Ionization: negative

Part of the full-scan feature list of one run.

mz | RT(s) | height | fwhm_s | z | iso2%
525.702 | 1155 | 2.0e0 | 4 | - | -
175.882 | 1155 | 2.0e0 | 4 | - | -
183.016 | 1156 | 1.6e1 | 9 | - | -
103.921 | 1156 | 1.6e1 | 8 | - | -
165.904 | 1156 | 5.1e0 | 2 | - | -
135.912 | 1156 | 3.0e0 | 4 | - | -
217.862 | 1158 | 1.5e1 | 6 | - | -
156.896 | 1158 | 1.1e1 | 7 | - | -
100.933 | 1158 | 4.2e0 | 5 | - | -
186.877 | 1158 | 4.1e0 | 6 | - | -
627.659 | 1158 | 3.0e0 | 4 | - | -
525.715 | 1158 | 3.0e0 | 4 | - | -
162.986 | 1159 | 1.6e1 | 6 | - | -
183.011 | 1159 | 1.5e1 | 6 | - | -
101.945 | 1159 | 8.1e0 | 3 | - | -
143.904 | 1159 | 5.1e0 | 7 | - | -
128.929 | 1159 | 5.1e0 | 4 | - | -
105.940 | 1160 | 5.1e0 | 14 | - | -
173.877 | 1160 | 2.2e1 | 10 | - | -
118.993 | 1160 | 1.2e1 | 4 | - | -
262.856 | 1161 | 1.4e1 | 3 | - | -
160.895 | 1161 | 1.2e1 | 6 | - | -
104.926 | 1162 | 3.0e0 | 6 | - | -
619.996 | 1163 | 3.0e0 | 4 | - | -
160.890 | 1164 | 1.1e1 | 6 | - | -
158.895 | 1164 | 6.7e0 | 6 | - | -
105.933 | 1164 | 5.1e0 | 4 | - | -
615.710 | 1164 | 5.1e0 | 4 | - | -
180.903 | 1164 | 4.1e0 | 6 | - | -
116.929 | 1166 | 1.6e1 | 3 | - | -
235.931 | 1166 | 6.1e0 | 7 | - | -
320.804 | 1166 | 2.0e0 | 4 | - | -
162.984 | 1166 | 1.9e1 | 4 | - | -
178.981 | 1167 | 1.2e1 | 7 | - | -
229.021 | 1167 | 9.1e0 | 4 | - | -
171.875 | 1167 | 6.1e0 | 2 | - | -
